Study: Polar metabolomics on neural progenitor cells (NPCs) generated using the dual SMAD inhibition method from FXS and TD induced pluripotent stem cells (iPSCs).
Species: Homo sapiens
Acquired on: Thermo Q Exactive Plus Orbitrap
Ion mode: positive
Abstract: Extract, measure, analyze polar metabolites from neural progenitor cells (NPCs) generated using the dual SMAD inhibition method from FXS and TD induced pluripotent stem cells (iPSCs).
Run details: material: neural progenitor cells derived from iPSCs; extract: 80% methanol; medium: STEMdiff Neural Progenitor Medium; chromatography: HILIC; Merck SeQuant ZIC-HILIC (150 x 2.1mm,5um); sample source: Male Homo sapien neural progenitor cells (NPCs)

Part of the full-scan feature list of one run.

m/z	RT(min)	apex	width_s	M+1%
277.179	3.36	4.9e4	10	-
170.092	3.39	1.6e5	27	-
124.112	3.39	1.4e5	37	-
221.096	3.39	1.1e5	29	-
85.011	3.39	1.0e5	16	-
233.186	3.39	6.2e4	19	-
154.086	3.39	5.9e4	33	-
162.076	3.39	5.1e4	23	-
550.628	3.39	4.6e4	10	-
250.093	3.41	2.9e5	16	-
188.128	3.41	2.6e5	33	-
148.097	3.41	1.4e5	23	-
153.091	3.41	1.1e5	37	-
267.180	3.41	7.7e4	16	-
211.108	3.41	6.5e4	14	-
130.032	3.41	6.5e4	20	-
105.034	3.41	5.7e4	20	-
210.110	3.41	5.5e4	19	-
169.097	3.41	5.3e4	20	-
105.070	3.41	4.6e4	16	-
271.319	3.41	4.5e4	9	-
185.154	3.41	4.4e4	10	-
193.095	3.43	1.2e5	64	-
172.169	3.43	1.1e5	134	-
232.076	3.43	7.4e4	29	-
168.077	3.43	7.2e4	54	-
269.211	3.43	6.2e4	24	-
244.098	3.43	6.2e4	37	-
284.961	3.43	5.3e4	9	-
204.087	3.43	5.2e4	20	-
116.062	3.43	5.1e4	49	-
197.103	3.43	4.9e4	13	-
113.060	3.43	4.6e4	19	-
253.128	3.46	1.2e5	34	-
107.071	3.46	4.4e4	13	-
286.238	3.48	6.3e4	29	-
584.857	3.48	6.2e4	9	-
270.155	3.51	9.2e4	31	-
270.103	3.51	5.9e4	37	-
222.149	3.51	5.8e4	19	-
